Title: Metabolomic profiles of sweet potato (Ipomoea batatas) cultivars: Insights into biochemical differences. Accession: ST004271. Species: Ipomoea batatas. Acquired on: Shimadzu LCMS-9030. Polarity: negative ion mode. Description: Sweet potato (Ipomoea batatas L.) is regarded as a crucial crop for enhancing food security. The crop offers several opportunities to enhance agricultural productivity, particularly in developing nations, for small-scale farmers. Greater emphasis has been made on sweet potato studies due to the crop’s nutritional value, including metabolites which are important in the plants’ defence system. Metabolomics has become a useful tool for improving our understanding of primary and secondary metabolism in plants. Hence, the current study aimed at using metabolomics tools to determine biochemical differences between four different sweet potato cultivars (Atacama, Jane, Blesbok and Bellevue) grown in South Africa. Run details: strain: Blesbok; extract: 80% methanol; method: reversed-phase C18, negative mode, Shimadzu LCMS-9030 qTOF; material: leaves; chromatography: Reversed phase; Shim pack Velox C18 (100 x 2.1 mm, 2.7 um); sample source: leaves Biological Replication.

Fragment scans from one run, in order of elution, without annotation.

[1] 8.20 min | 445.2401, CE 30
>70%	277.217 361.152 429.214

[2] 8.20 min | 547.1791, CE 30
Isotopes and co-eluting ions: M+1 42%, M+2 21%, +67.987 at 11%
>70%	379.285
30-70%	164.906 193.907
10-30%	151.015 154.877 178.883 178.925 194.915
<10%	279.232 511.161 511.984

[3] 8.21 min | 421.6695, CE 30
>70%	185.022
30-70%	110.985
10-30%	152.994 167.011
<10%	186.027 253.217

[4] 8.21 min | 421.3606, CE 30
>70%	185.022
30-70%	110.985
10-30%	167.011
<10%	152.996 185.095 185.104 185.114 253.218

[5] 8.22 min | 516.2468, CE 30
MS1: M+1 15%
>70%	280.236
10-30%	279.235

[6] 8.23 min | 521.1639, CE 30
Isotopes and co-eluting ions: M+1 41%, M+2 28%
>70%	164.904 193.908
30-70%	194.915 250.942
10-30%	248.922

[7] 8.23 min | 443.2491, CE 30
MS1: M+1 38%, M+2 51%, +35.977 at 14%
>70%	359.154
30-70%	427.217
<10%	176.650

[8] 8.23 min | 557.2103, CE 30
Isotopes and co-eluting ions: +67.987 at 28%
>70%	185.022 421.237
10-30%	167.012 253.217

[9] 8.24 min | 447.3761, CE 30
>70%	279.233
<10%	110.985 167.011 185.022 279.341

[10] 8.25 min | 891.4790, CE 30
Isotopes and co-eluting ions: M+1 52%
>70%	447.251
30-70%	279.235 421.236 891.476
10-30%	253.220

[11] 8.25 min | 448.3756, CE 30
>70%	280.237
10-30%	279.233
<10%	167.010 168.016 185.022 279.912 280.151 280.207 280.317 280.331 280.348 280.892

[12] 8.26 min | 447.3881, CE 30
>70%	279.233
<10%	110.985 167.011 185.022 261.222 279.337

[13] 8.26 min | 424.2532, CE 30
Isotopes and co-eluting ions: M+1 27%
>70%	256.237
10-30%	255.233

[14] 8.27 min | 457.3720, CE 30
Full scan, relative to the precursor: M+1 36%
>70%	385.316
30-70%	457.372

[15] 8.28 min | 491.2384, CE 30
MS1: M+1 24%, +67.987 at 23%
>70%	255.233

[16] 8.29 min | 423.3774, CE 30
>70%	255.233
<10%	110.986 185.023 255.320

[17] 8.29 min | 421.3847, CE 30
>70%	185.022
30-70%	110.985
10-30%	152.995 167.011
<10%	185.084 185.094 185.105 185.116 253.218

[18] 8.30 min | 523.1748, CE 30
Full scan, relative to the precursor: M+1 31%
>70%	178.884 178.917 194.918 523.180
30-70%	193.911

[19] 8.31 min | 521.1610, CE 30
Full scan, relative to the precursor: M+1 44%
>70%	255.233
10-30%	116.929 164.906 521.164

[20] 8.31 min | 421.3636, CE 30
>70%	185.022
30-70%	110.985
10-30%	167.011 253.218
<10%	152.996 184.882 184.897 185.093 185.105 185.126 185.194 185.829 186.203 187.001

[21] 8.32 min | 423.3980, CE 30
>70%	255.233
<10%	110.985 185.022

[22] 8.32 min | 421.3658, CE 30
>70%	185.022
30-70%	110.985
10-30%	167.011 253.218
<10%	110.957 152.996 184.881 184.897 185.094 185.193 185.214 185.885 186.009 212.861

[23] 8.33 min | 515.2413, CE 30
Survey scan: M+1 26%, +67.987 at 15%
>70%	279.233
<10%	191.059

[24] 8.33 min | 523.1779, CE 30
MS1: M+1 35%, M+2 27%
>70%	178.884
30-70%	116.926 194.916 267.948 523.175
10-30%	164.904 196.897 355.157

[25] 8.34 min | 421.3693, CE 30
>70%	185.022
30-70%	110.985
10-30%	167.011 253.219
<10%	152.995 184.882 184.898 184.915 185.093 185.117 185.214 185.849 186.044 186.207

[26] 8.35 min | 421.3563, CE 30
>70%	185.022
30-70%	110.985
10-30%	152.996 167.011 253.217
<10%	184.882 184.897 184.915 185.075 185.094 185.234 185.834 185.888 186.096

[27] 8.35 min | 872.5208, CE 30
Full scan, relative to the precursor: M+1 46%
>70%	130.944
30-70%	100.933

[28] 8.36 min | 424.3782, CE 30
>70%	256.236
10-30%	255.233
<10%	110.986 185.022 256.318

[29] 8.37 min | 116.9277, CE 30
>70%	100.927

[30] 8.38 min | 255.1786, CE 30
>70%	122.286
